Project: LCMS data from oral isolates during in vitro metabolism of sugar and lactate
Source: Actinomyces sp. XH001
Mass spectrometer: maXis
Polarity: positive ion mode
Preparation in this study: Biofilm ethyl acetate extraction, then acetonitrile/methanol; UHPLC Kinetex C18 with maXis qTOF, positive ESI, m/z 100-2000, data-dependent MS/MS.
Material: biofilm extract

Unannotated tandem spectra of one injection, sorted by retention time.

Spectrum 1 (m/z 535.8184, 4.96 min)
# major [20-100%]
133.0867	166.0912	232.1270	240.1145	259.0863	329.1802	331.1800	400.1208	406.0141	455.2045	483.7782	491.1204	513.2576	517.2737	527.3098	527.3710	527.8046	534.2659

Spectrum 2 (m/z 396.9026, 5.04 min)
# major [20-100%]
115.9589	167.9924	247.9245	247.9757	248.9808	249.9237	257.9202	259.9235	358.9391	396.9029
# minor [0-20%]
211.9540	215.9633	229.9139	229.9619	294.0386	376.9442	378.9354	379.9571

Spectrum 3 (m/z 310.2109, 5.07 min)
# major [20-100%]
250.1776
# minor [0-20%]
122.0680	139.9812	223.9476	251.1810	310.2102

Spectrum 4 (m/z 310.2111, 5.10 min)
# major [20-100%]
250.1754	251.1792
# minor [0-20%]
133.9676	158.8995	184.9685	196.9103	206.9004	225.0324	248.9024	249.1820	250.0498	253.1059	253.9197	259.9424	259.9713	266.9161	286.9529	310.2070

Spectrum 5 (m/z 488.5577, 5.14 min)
# major [20-100%]
488.5568
# minor [0-20%]
85.0869	278.1152	293.8169	308.8960	342.9079	347.0368	355.9691	362.9457	405.1245	428.9523	454.9158	455.2471	459.8916	460.2374	485.5484	486.5579	486.8819

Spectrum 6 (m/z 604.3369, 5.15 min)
# major [20-100%]
604.3311
# minor [0-20%]
173.0387	195.0603	320.1653	367.9752	390.4074	473.9447	512.4735	523.9170	538.5815	540.0003	543.9756	549.8212	566.0008	581.5556	601.3310	601.7711	601.8861

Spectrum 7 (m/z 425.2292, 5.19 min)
# major [20-100%]
423.2179	425.2292
# minor [0-20%]
134.9230	145.0165	172.1107	224.8415	259.0865	281.1738	284.1382	290.1545	297.9558	350.2327	372.8360	385.2359	388.0009	401.2126	421.9762	423.2772

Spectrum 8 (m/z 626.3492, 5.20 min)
# major [20-100%]
623.0291	624.0308	626.3492
# minor [0-20%]
204.9756	246.9378	439.1126	476.9878	477.9893	478.9948	479.9972	485.6802	539.9919	541.0128	542.0031	559.0087	622.0208	623.7766	623.8525

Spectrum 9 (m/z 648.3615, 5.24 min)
# major [20-100%]
637.3620	645.0089	646.0093	646.3815	648.3585
# minor [0-20%]
133.0869	144.0796	203.9455	321.8521	334.9686	376.0131	400.7783	404.9205	434.8568	509.1859	578.9051	637.8779	645.8631

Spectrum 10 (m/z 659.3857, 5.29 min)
# major [20-100%]
135.0016	144.0796	243.1247	298.1757	314.1052	330.9051	340.2121	389.4095	399.3571	403.8999	416.9644	423.8548	437.8999	441.7858	529.8789	606.8392	652.0284	655.8301

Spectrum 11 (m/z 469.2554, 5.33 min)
# major [20-100%]
469.2529
# minor [0-20%]
133.0845	152.0584	166.0913	174.0666	177.1204	210.1105	236.9611	243.1154	254.1355	281.9586	293.8409	322.1307	360.9959	384.9063	406.0105	434.9713	467.2491

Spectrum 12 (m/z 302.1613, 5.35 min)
# major [20-100%]
302.1600
# minor [0-20%]
99.0673	101.9483	116.0512	129.0337	132.9743	160.1085	163.9795	171.0783	172.1138	173.1171	175.1079	186.9198	206.0826	214.9556	221.0764	268.2053	300.2343

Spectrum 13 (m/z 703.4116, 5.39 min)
# major [20-100%]
644.0073
# minor [0-20%]
265.1632	337.2013	342.1934	353.9744	432.9082	449.1826	561.8232	563.5463	609.8823	621.9633	627.0809	645.0161	646.0199	663.9995	675.2676	700.3735	703.4216

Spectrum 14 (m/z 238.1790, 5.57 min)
# major [20-100%]
238.1768
# minor [0-20%]
93.9839	135.9280	143.9410	151.9527	172.9523	175.0208	177.1255	183.1002	193.0724	198.9626	203.0198	204.1073	205.0467	213.9209	213.9412	215.9370	219.1364

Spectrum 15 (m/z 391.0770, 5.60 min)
# major [20-100%]
149.0256	167.0467	248.0710	249.0791	250.9033	271.9335	289.8256	293.9363	322.9024	339.0786	339.9954	341.6524	349.0060	355.0048	357.4124	360.0105	367.0520	371.1143

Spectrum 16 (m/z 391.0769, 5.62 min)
# major [20-100%]
177.0866	192.9840	197.1086	224.8981	228.0518	234.0535	267.9543	278.0754	285.2025	307.0659	328.0295	332.9661	349.0012	352.0151	357.9988	362.0742	389.2978	391.0753

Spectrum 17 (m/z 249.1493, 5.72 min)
# major [20-100%]
134.0461	165.0230	182.0488	183.0480	194.0491
# minor [0-20%]
107.0349	143.9888	145.0630	150.1452	166.1374	167.9766	168.0307	184.0412	211.1068	221.8582	223.9470	226.0414	247.1316

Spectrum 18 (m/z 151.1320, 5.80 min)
# major [20-100%]
134.0968	135.1038	151.1302
# minor [0-20%]
104.0143	106.0662	108.0326	110.0067	115.0542	116.9296	120.0795	121.0893	128.0206	131.9390	132.0007	132.9995	134.9437	136.1070	148.1086

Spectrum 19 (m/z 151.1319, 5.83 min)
# major [20-100%]
134.0974	135.1042	151.1313
# minor [0-20%]
88.0196	91.0571	92.0511	107.0873	108.0802	120.0805	122.0944	128.9879	132.0056	132.0808	133.0937	136.1054	148.1124

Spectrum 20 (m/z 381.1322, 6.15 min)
# major [20-100%]
381.1290
# minor [0-20%]
124.1104	150.0308	158.9949	163.0380	195.9760	232.9771	245.8726	245.9069	306.9615	313.9889	331.0174	341.0331	342.0096	359.2398	360.0286	369.0170	369.0682

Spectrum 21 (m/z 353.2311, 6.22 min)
# major [20-100%]
353.2276
# minor [0-20%]
96.1007	97.9906	129.9418	185.9306	195.0770	213.0137	236.8875	263.9849	265.9578	273.1460	295.1903	297.9832	313.9992	317.1741	338.0021	347.2482	351.0580

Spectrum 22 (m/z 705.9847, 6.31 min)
# major [20-100%]
644.0079
# minor [0-20%]
133.0868	137.0627	280.1702	337.0808	413.2202	418.9604	433.7742	450.9771	479.2456	519.7349	564.5391	581.8968	611.5695	616.3132	645.0134	653.8642	705.9858

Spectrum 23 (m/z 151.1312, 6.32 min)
# major [20-100%]
134.0963	135.1039	136.1078
# minor [0-20%]
91.0533	92.0569	93.0698	104.0062	106.0667	107.0718	108.0761	110.0861	117.0610	119.0688	120.0817	132.0030	136.1509	151.1309

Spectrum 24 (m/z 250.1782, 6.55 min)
# major [20-100%]
250.1766
# minor [0-20%]
116.9921	122.0747	123.0419	128.9841	134.0022	162.9084	163.0278	164.0076	171.0420	172.1160	175.1238	184.9551	186.9335	191.1033	210.9480	232.9407	238.9383

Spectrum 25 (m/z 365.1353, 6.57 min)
# major [20-100%]
365.1341
# minor [0-20%]
135.0062	167.0726	225.0505	225.8872	228.9274	248.9843	255.9663	264.9107	294.9679	297.8872	306.9790	307.9072	329.1048	344.1070	354.1544	363.2525	363.3821

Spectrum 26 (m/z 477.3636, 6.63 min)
# major [20-100%]
250.1767	251.1767
# minor [0-20%]
133.0616	209.0848	247.1724	248.0242	252.1344	267.0138	271.9830	281.9920	298.8876	334.1896	431.9980	436.6765	456.0164	462.2295	475.3022	475.3370

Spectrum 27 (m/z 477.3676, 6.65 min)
# major [20-100%]
250.1772
# minor [0-20%]
105.0296	147.0787	149.0985	181.9683	195.0132	251.1812	255.0755	269.9355	277.0576	289.3110	320.8817	332.1734	353.1176	402.0222	444.1649	448.4955	475.2978

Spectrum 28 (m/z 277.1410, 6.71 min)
# major [20-100%]
201.0480	219.0594	277.1389
# minor [0-20%]
95.0016	121.1003	134.0598	135.0039	145.1015	169.9768	173.0463	180.9416	184.9767	192.9593	230.9534	234.9954	254.9643	256.0618	275.1529

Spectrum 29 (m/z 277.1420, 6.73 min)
# major [20-100%]
277.1404
# minor [0-20%]
134.9230	135.0062	154.0823	156.8965	167.0237	174.0456	201.0434	203.2242	207.0208	211.9898	222.0036	230.9564	231.9545	254.0651	259.1696	264.0853	275.1231

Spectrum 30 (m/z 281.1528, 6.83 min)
# major [20-100%]
281.1492
# minor [0-20%]
97.9887	121.0675	151.9259	157.0611	159.9525	165.1667	167.1420	168.9505	187.1076	197.0082	197.0920	204.9700	215.9226	218.9275	219.0453	234.1937	279.1574

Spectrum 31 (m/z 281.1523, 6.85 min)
# major [20-100%]
281.1496
# minor [0-20%]
102.0187	165.0031	167.0288	171.1174	173.0100	182.8876	210.9219	214.0113	214.9586	222.8644	236.0919	237.1848	238.0462	238.9474	257.0500	270.0598	272.9586

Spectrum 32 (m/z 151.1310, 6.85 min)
# major [20-100%]
134.0958	135.1037	151.1306
# minor [0-20%]
93.0698	106.0642	108.0803	118.0493	119.0786	120.0807	128.0238	136.1081

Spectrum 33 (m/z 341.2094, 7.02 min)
# major [20-100%]
240.2321
# minor [0-20%]
163.0787	195.9538	200.0282	212.9384	225.1192	235.9177	238.0531	241.2378	278.1387	279.9305	296.9674	299.0734	311.9539	313.2016	322.1629	323.2068	341.2055

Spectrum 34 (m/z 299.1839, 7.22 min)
# major [20-100%]
299.1825
# minor [0-20%]
108.0885	109.0964	139.0058	160.0406	163.1523	184.9956	202.9570	226.1026	239.2366	247.0128	252.9978	257.2455	270.1317	271.1204	275.2594	279.2283	297.2348

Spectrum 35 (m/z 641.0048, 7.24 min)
# major [20-100%]
177.1098	214.0928	360.2249	372.6554	380.0489	385.1405	409.1615	410.9498	439.6925	444.9370	487.5197	503.8781	528.8669	559.9286	563.9150	602.0034	641.0100
# minor [0-20%]
107.9603

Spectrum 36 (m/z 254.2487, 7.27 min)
# major [20-100%]
254.2479
# minor [0-20%]
95.0482	100.0775	117.0696	141.0712	161.0897	172.9053	185.1554	195.0938	210.9479	219.0247	221.1149	222.0748	222.1015	224.9609	230.0066	237.0408	238.1298

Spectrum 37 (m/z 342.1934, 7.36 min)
# major [20-100%]
116.0516	172.1146	342.1920
# minor [0-20%]
102.0006	146.9968	164.0841	184.9552	194.1001	195.9399	204.0870	215.8876	244.1873	263.0935	265.9840	288.1378	301.2147	311.1145	316.9335

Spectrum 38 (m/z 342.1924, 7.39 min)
# major [20-100%]
116.0538	172.1150	342.1899
# minor [0-20%]
104.9277	105.0338	118.0536	130.0736	164.0739	173.1190	173.9695	204.0838	205.0925	208.9496	279.0123	286.1333	287.9520	297.9525	323.8835

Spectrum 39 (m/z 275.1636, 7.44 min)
# major [20-100%]
194.9410	275.1607
# minor [0-20%]
150.1283	186.0570	188.9169	194.0085	194.8577	195.9064	207.9267	211.9884	221.1120	230.1214	232.9680	249.9933	254.2530	255.1296	257.1522	273.1324

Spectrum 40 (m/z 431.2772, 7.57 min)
# major [20-100%]
172.1146	204.0847	431.2751
# minor [0-20%]
116.0551	117.0575	118.0557	133.0661	231.0036	295.8947	340.1863	349.9012	360.7009	373.0819	379.9479	383.0226	383.9423	391.0921	394.8795

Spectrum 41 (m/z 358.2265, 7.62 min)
# major [20-100%]
358.2262
# minor [0-20%]
140.9175	163.0023	173.8880	177.0064	184.9441	186.9197	247.1222	281.1403	297.1374	299.1558	303.2036	328.8879	340.0725	340.7628	342.1087	342.1983	345.2336

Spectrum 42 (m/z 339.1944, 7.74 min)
# major [20-100%]
339.1918
# minor [0-20%]
119.0872	175.0052	202.1843	213.9588	223.1021	226.2522	245.1864	260.9027	274.1402	275.2023	277.1172	277.1801	296.3639	321.3167	323.2245	337.1046	337.1821

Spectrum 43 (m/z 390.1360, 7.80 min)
# major [20-100%]
131.0080	149.0243	149.1374	156.1395	167.0326	201.9381	227.0131	229.9220	240.9511	261.9904	297.9832	316.0915	330.9846	340.0028	350.8921	355.2636	360.0113	390.1334

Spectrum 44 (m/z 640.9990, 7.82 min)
# major [20-100%]
133.9791	169.1005	321.2025	351.2463	360.9126	366.7662	393.9743	408.0058	469.2083	505.1564	557.1910	560.9037	570.5222	602.0049	612.7609	637.9672	639.4107	640.9969

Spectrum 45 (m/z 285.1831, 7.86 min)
# major [20-100%]
285.1836
# minor [0-20%]
120.0186	125.0967	131.0877	159.1153	222.9564	226.1773	226.8992	242.8888	245.9691	255.1199	258.9423	261.9613	262.1482	268.2215	270.2403	282.9552	283.1226

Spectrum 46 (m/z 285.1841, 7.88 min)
# major [20-100%]
285.1813
# minor [0-20%]
91.0533	105.0704	111.1158	118.0990	119.0916	176.9324	178.0752	183.1138	190.8749	202.1928	204.8901	216.9252	241.2664	247.2350	267.2121	268.3128	283.2098

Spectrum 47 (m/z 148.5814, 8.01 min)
# major [20-100%]
135.1041
# minor [0-20%]
120.0808	122.0174	125.0500	132.0000	134.0957	136.1068

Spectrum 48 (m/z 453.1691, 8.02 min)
# major [20-100%]
453.1672
# minor [0-20%]
140.1390	264.1110	280.0355	281.0336	282.0242	298.0331	299.0457	300.0342	322.9097	341.2443	348.0336	369.1445	395.0772	413.2525	421.1098	421.9638	451.3124

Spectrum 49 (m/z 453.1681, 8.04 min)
# major [20-100%]
453.1634
# minor [0-20%]
106.8987	119.0938	135.9197	177.0118	178.8914	195.9731	256.9606	280.0297	282.0257	298.0391	300.0369	313.0584	313.3261	373.0512	422.1724	423.1584	451.2561

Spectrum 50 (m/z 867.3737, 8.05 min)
# major [20-100%]
437.1949	453.1657	454.1636	455.1704	679.5254
# minor [0-20%]
134.9992	244.0907	287.1587	367.9296	372.0947	439.7968	509.4193	644.8523	662.7520	698.2564	718.9913	728.0113	843.9284

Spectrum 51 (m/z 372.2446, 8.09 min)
# major [20-100%]
372.2426
# minor [0-20%]
182.9656	229.9285	247.9311	275.9184	284.8767	298.9907	299.2316	310.9527	318.0111	320.1512	332.0246	349.0046	351.0040	355.9730	356.2118	357.2089	358.9492

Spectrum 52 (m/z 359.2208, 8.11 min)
# major [20-100%]
359.2181
# minor [0-20%]
135.0062	143.0757	175.9120	176.0150	182.0811	183.0276	248.1213	256.9638	276.9582	279.0786	301.1730	302.9266	303.1587	321.2062	323.1530	329.1805	357.1996

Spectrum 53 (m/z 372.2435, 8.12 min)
# major [20-100%]
372.2428
# minor [0-20%]
113.9638	136.9789	143.0352	176.9933	199.1453	248.9214	276.9549	281.0870	290.9246	311.1586	328.9963	338.0095	348.6590	349.0058	353.9721	356.2093	357.2157

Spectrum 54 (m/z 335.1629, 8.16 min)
# major [20-100%]
335.1607
# minor [0-20%]
105.0684	123.0728	145.0991	150.1258	157.1010	161.1402	165.9272	167.0417	184.8820	209.9836	228.9003	264.1370	289.1046	304.9077	313.2064	319.2245	333.2079

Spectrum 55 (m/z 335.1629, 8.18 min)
# major [20-100%]
197.1283	335.1601
# minor [0-20%]
100.9940	121.1025	149.0937	151.1126	164.0815	165.1565	168.0489	178.9021	183.1165	195.9621	219.1837	232.9345	236.9795	275.9358	314.9487	320.2332

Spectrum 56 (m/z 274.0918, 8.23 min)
# major [20-100%]
96.0800	139.1349	140.1433	172.1140	274.0890
# minor [0-20%]
97.0865	110.0984	124.1120	138.1297	141.1437	160.1108	161.1149	162.1239	166.9774	173.1200	187.1049	213.1127	243.0729

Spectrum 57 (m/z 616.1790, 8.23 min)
# major [20-100%]
557.1646	616.1738
# minor [0-20%]
138.1297	140.1509	164.0152	296.1962	307.9666	314.9806	365.1349	365.2777	366.1353	368.3078	397.9228	496.1572	507.3867	518.1754	558.1651	559.1705

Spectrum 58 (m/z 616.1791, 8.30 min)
# major [20-100%]
557.1610	558.1681	616.1738
# minor [0-20%]
141.0097	280.1036	290.0901	381.0699	410.1634	477.9786	497.1442	497.2260	498.1440	543.1514	543.3031	555.1659	557.2268	559.1641	614.1785

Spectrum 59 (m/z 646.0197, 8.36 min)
# major [20-100%]
329.2110	337.1051	338.1057	644.0107
# minor [0-20%]
201.0089	216.1391	241.0965	330.2250	331.0889	331.2311	334.0987	357.2774	382.9605	386.0591	579.1303	617.2823	643.9332	646.0176

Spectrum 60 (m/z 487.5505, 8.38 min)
# major [20-100%]
334.0946	475.1036	487.5501
# minor [0-20%]
105.0321	125.0144	149.0598	160.9884	173.0763	175.0368	179.0038	223.0219	267.0527	327.0546	337.0987	345.0601	371.0745	442.4888	450.4913

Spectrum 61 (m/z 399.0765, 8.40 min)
# major [20-100%]
105.0362	149.0599	179.0019	197.0111	399.0742
# minor [0-20%]
116.0533	150.0600	160.9894	215.0217	233.0298	264.1078	285.0716	310.7212	313.9429	318.9772	329.1985	358.9911	389.1464

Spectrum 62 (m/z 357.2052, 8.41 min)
# major [20-100%]
149.0594	357.2036
# minor [0-20%]
105.0358	106.0376	118.9961	128.0612	135.9699	141.1516	150.0673	157.1409	184.9524	258.9104	273.0343	279.8006	321.9200	332.0320	354.8138	355.1882

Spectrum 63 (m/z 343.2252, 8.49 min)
# major [20-100%]
341.2102	343.2236
# minor [0-20%]
97.9887	136.9184	154.9294	160.0054	177.1231	184.9416	207.0896	232.9224	279.0767	283.1614	284.9440	285.0952	304.2340	322.8169	326.2940	341.1710

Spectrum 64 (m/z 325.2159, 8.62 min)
# major [20-100%]
143.9984	165.0824	169.9479	183.1004	217.1203	224.0214	225.9471	249.2513	262.9287	264.2082	267.2643	284.1585	284.9004	285.2753	300.0965	300.9210	305.1963	308.1692

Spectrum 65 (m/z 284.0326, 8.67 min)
# major [20-100%]
124.0210	257.0220	284.0312
# minor [0-20%]
105.0705	142.9805	159.1129	169.0437	177.1257	183.1152	194.1055	201.1585	224.0368	226.0039	227.1483	246.0380	250.9950	260.0132	265.0014

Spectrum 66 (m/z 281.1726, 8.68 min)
# major [20-100%]
124.0206	224.0392	257.0168	281.1717
# minor [0-20%]
121.1047	128.0613	136.0199	140.8987	158.0378	203.0909	203.1420	222.1876	223.1824	233.1351	234.0750	243.2086	247.9898	263.2031

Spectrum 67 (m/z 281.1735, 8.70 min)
# major [20-100%]
124.0192	224.0370	257.0177	281.1711
# minor [0-20%]
95.0870	140.9720	149.0232	174.0928	183.1138	192.8764	195.1272	210.9652	218.2566	238.9382	240.1024	248.2029	264.2373	265.2217

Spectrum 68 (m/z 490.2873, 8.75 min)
# major [20-100%]
341.1664	490.2853
# minor [0-20%]
139.8872	151.1542	204.0858	230.9040	266.0943	266.9716	272.1374	304.9196	326.9494	367.8841	404.1081	410.8935	415.9273	438.9753	450.7112	468.7906

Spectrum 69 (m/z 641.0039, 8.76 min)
# major [20-100%]
213.1912	258.9425	325.2208	331.9342	341.2188	342.2114	343.2143	344.1846	347.1707	354.1994	358.1921	371.1588	372.1833	418.8996	465.1695	539.8808	559.7124	615.8740

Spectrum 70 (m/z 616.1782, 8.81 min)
# major [20-100%]
557.1580	558.1682	614.1776	616.1745
# minor [0-20%]
177.1152	213.9852	240.1210	257.0023	264.0175	276.1608	280.0971	317.1460	357.1984	391.8405	421.9683	487.5683	529.1236	553.8565

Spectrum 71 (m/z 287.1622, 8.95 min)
# major [20-100%]
287.1608
# minor [0-20%]
103.0727	115.0542	132.8826	136.9347	142.0800	163.0812	171.0770	181.9496	185.1024	191.9764	192.0370	206.9263	263.0966	263.1514	268.9947	269.1920	285.1859

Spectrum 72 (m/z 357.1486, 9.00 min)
# major [20-100%]
314.1849	357.1463
# minor [0-20%]
94.0728	155.0919	160.0129	166.0939	167.1446	196.1140	201.0540	211.9810	229.9010	237.0898	262.0807	277.1007	285.1053	339.1997	355.1932	355.3430

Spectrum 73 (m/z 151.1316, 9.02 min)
# major [20-100%]
134.0960	135.1040	151.1301
# minor [0-20%]
120.0796	121.0916	136.1080

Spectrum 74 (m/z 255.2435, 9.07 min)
# major [20-100%]
130.1590	255.2422
# minor [0-20%]
131.1630	133.0983	151.9430	156.1373	157.0934	157.1433	172.1159	173.1697	173.9720	189.0207	192.9039	193.9914	204.9043	213.9210	237.1664	253.1403
